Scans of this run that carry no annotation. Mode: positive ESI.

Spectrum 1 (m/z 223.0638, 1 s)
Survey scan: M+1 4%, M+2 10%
less abundant (10 to 50%) | 67.9446 98.9760 134.9968 148.1403
abundant (over 50%) | 223.0639

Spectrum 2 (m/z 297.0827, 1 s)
less abundant (10 to 50%) | 73.0475 91.0580 121.0283 164.8132 281.0504
abundant (over 50%) | 283.0297

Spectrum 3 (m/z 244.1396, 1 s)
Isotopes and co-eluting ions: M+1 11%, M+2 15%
low abundance (up to 10%) | 101.0086 143.0551 161.0422 179.0396 184.0818
less abundant (10 to 50%) | 160.0455
abundant (over 50%) | 119.0192 137.0296 142.0350 161.0659 179.0765

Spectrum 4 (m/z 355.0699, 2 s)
less abundant (10 to 50%) | 57.9500 230.1723 254.1593 280.8272 355.0702
abundant (over 50%) | 91.0579 285.0096

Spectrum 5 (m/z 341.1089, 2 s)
less abundant (10 to 50%) | 128.9762 141.8405 174.0372 200.2241 281.0508 304.3608
abundant (over 50%) | 299.0623

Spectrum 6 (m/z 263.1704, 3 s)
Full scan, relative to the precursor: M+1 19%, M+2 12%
low abundance (up to 10%) | 111.0652
less abundant (10 to 50%) | 152.8603 161.0418 196.0088 248.9875
abundant (over 50%) | 119.0191 137.0296 161.0657 179.0765

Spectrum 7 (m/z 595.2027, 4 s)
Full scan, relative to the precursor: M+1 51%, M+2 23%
less abundant (10 to 50%) | 59.9666
abundant (over 50%) | 59.0613 144.1582 369.0074 381.9680

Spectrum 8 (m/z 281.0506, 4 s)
abundant (over 50%) | 50.9951 76.6559 96.3443 114.3197

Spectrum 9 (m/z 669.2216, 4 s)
less abundant (10 to 50%) | 54.0008 92.1133
abundant (over 50%) | 59.0611 340.8978 465.6834 518.5353 641.8751

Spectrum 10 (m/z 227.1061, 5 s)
less abundant (10 to 50%) | 88.0053 111.0716 139.0271 163.0638 167.0553 172.9636 180.1253 181.0743 196.0996
abundant (over 50%) | 121.0169 144.0321 162.0426

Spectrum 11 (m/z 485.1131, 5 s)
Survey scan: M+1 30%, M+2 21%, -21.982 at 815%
abundant (over 50%) | 54.1932 56.2378 66.1792 98.1323 348.6854 361.4616 428.1913

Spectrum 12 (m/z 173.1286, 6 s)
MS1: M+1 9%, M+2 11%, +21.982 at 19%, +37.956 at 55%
less abundant (10 to 50%) | 57.8889 76.0763 81.9910 92.8762 95.0328 146.1178 155.1179
abundant (over 50%) | 173.1275

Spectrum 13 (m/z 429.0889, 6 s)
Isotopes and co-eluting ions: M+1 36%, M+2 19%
abundant (over 50%) | 53.4555 53.4864 62.1123 63.3425 70.2182 77.3983 78.6495 91.0582 111.5516 112.4572 144.0189 154.6745 169.2717 256.4194 285.8859 293.6102

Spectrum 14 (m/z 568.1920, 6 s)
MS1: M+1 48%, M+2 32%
abundant (over 50%) | 57.8352 69.0675 75.2974 168.5476 199.6853 254.7100 285.6688 509.0683

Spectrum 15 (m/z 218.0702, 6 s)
less abundant (10 to 50%) | 63.9139 63.9487 72.9501 131.9964 150.9837
abundant (over 50%) | 116.9861 134.9966 175.9853

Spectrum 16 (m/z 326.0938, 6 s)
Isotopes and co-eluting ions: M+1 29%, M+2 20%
abundant (over 50%) | 132.0967 169.9446 261.0291 309.9446

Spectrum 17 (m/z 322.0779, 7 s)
less abundant (10 to 50%) | 50.5045 53.6528 53.7217 63.5562 64.5111 65.8734 70.5005 86.5942 117.9053 208.9337 257.4413
abundant (over 50%) | 299.0609

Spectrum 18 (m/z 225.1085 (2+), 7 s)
low abundance (up to 10%) | 124.0247 207.1494 227.0407
less abundant (10 to 50%) | 101.0086 137.0295 160.0455 161.0659 179.0764
abundant (over 50%) | 119.0192 142.0350

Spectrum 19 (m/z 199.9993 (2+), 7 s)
low abundance (up to 10%) | 54.4961 58.5920 59.9161 71.0839 78.9518 135.0504 135.9574 156.1823 158.0124 171.9780 194.9943 195.3102
less abundant (10 to 50%) | 114.9831 132.9933 153.0075 153.9671 158.9729
abundant (over 50%) | 98.9759 116.9862 134.9965 176.9830

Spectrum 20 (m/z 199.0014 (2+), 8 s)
low abundance (up to 10%) | 56.9657 65.2126 69.4089 74.0974 82.6766 82.7644 129.9961 146.2700 152.9689 157.9738 182.3466 183.9639
less abundant (10 to 50%) | 92.1618 98.9759 116.9861 131.9954 134.9972
abundant (over 50%) | 116.9724 175.9852

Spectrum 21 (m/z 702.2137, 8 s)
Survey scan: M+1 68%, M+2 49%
abundant (over 50%) | 91.0579 233.1572 293.7813 299.0618

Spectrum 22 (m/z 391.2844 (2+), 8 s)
less abundant (10 to 50%) | 56.8618 64.4439 75.1088 112.4387 117.2160 129.1526 168.6512 206.8045 207.0645 225.3061 262.8690 293.1913 318.3183
abundant (over 50%) | 149.0236

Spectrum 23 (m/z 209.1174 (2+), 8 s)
low abundance (up to 10%) | 53.2713 56.2540 78.9670 100.3897 141.3212 149.0934
less abundant (10 to 50%) | 135.0806 149.0232 149.0451
abundant (over 50%) | 167.0555

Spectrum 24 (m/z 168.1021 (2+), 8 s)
low abundance (up to 10%) | 87.0238 116.9664
less abundant (10 to 50%) | 81.0708 86.0970 86.5812 103.2898 103.6340 109.1152 140.3683 151.0751
abundant (over 50%) | 109.0651 126.0916 168.1016

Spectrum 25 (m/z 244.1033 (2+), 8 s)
low abundance (up to 10%) | 101.0089 124.0246 161.0411 179.0399 184.0829
less abundant (10 to 50%) | 160.0457
abundant (over 50%) | 119.0192 137.0295 142.0349 161.0659 179.0763

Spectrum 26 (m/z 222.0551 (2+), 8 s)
low abundance (up to 10%) | 70.9004 71.1880 106.9315
less abundant (10 to 50%) | 140.0016 153.0065 176.0230
abundant (over 50%) | 98.9759 116.9863 134.9965 158.0125

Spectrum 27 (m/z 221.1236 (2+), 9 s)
abundant (over 50%) | 50.5404 54.4701 66.7982 80.6424 119.0199 218.4184

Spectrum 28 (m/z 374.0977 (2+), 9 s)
less abundant (10 to 50%) | 54.2134 60.6171 63.6442 67.5286 81.8754 86.8125 99.6573 100.8608 105.4251 108.1294 122.3588 224.0096
abundant (over 50%) | 65.0306 91.0579 107.0752 287.0054

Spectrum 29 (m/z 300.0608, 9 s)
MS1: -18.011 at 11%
abundant (over 50%) | 60.5442 65.5061 111.9096 133.4086

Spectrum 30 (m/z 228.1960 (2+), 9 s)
abundant (over 50%) | 56.1553 67.3046 69.8846 75.6805 109.1015 109.8643 152.4262

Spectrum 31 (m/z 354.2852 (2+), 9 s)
less abundant (10 to 50%) | 50.2874 106.6198 112.1817 112.8685 125.6744 149.0547 168.2383 191.5349 235.4950 250.3445
abundant (over 50%) | 103.0756

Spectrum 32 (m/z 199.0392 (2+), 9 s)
low abundance (up to 10%) | 66.4986
less abundant (10 to 50%) | 53.6737 74.0974 89.9683 98.9756 115.9643 116.9725 116.9860 122.2343 127.8926 131.9955 133.9750 134.9964 181.4111 189.5468 202.1244
abundant (over 50%) | 175.9856

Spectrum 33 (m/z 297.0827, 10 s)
less abundant (10 to 50%) | 82.9454 91.0580 181.0079 281.0518
abundant (over 50%) | 80.9485 132.9872 283.0301

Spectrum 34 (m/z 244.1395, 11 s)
abundant (over 50%) | 203.0525

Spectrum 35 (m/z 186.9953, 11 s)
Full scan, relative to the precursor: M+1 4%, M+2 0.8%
abundant (over 50%) | 104.9927

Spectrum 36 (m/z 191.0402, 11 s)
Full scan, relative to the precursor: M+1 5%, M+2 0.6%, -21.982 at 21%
low abundance (up to 10%) | 62.9826 167.0552
less abundant (10 to 50%) | 173.0298
abundant (over 50%) | 191.0402

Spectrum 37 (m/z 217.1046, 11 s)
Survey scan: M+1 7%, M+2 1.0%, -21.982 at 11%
low abundance (up to 10%) | 80.9484 82.9453 98.9194 135.0030 176.0414 176.0659
abundant (over 50%) | 217.1046

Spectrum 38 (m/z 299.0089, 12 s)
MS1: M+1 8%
low abundance (up to 10%) | 62.9827 104.9927
abundant (over 50%) | 135.0029

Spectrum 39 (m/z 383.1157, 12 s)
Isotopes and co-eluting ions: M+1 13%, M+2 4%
low abundance (up to 10%) | 62.9826 149.0189
abundant (over 50%) | 203.0526

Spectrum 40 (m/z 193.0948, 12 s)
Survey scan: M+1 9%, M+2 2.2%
low abundance (up to 10%) | 135.0029
abundant (over 50%) | 193.0948

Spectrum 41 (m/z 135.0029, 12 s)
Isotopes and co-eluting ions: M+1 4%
low abundance (up to 10%) | 71.9332 104.9926
less abundant (10 to 50%) | 62.9826
abundant (over 50%) | 135.0029

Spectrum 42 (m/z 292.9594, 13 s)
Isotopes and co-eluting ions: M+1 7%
abundant (over 50%) | 128.9536

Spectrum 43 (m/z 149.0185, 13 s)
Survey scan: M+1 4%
low abundance (up to 10%) | 104.9928
less abundant (10 to 50%) | 149.0182
abundant (over 50%) | 62.9826

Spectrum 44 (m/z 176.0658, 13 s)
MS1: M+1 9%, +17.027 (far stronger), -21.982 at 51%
low abundance (up to 10%) | 62.9825 86.9935 158.0303
less abundant (10 to 50%) | 134.0190
abundant (over 50%) | 135.0029 176.0657

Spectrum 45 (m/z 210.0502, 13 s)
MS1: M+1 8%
low abundance (up to 10%) | 60.4078 74.1696 79.1112 189.5174
abundant (over 50%) | 210.0502

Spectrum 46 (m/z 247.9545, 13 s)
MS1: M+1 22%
less abundant (10 to 50%) | 104.9928 105.9963
abundant (over 50%) | 82.9456

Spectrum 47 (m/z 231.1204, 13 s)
low abundance (up to 10%) | 53.0597 62.9825 90.9772 147.9201 168.7942 172.8318 180.1282 213.0219
less abundant (10 to 50%) | 80.9485 104.9929 149.0186
abundant (over 50%) | 231.1202

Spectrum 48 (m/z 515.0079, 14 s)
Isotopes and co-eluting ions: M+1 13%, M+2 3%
low abundance (up to 10%) | 80.9484
less abundant (10 to 50%) | 128.9536 268.9983
abundant (over 50%) | 104.9927 186.9954

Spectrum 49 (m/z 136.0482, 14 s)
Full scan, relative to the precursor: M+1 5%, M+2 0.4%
low abundance (up to 10%) | 91.0546
abundant (over 50%) | 136.0481

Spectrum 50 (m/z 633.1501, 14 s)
low abundance (up to 10%) | 147.8801 162.9523 196.8651 573.3329
less abundant (10 to 50%) | 80.9487 82.9456 268.9153 268.9989 292.9592 633.1497
abundant (over 50%) | 104.9927 128.9536 186.9954 244.9538 246.9505

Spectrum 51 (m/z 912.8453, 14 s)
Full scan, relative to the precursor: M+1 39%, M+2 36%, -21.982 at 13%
less abundant (10 to 50%) | 70.0885 80.9486 96.9226 128.9532 234.9411 246.9513 253.2550 268.9984 292.9609 401.2230 473.7789 578.1124
abundant (over 50%) | 104.9929 244.9534

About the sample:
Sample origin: Homo sapiens
Acquired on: Thermo Scientific Q Exactive Orbitrap
Clinical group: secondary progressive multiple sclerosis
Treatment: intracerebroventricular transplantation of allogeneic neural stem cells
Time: 1 month after transplantation
Material: cerebrospinal fluid
Method: lipidomics positive mode
Sample: time group: FU1
Project: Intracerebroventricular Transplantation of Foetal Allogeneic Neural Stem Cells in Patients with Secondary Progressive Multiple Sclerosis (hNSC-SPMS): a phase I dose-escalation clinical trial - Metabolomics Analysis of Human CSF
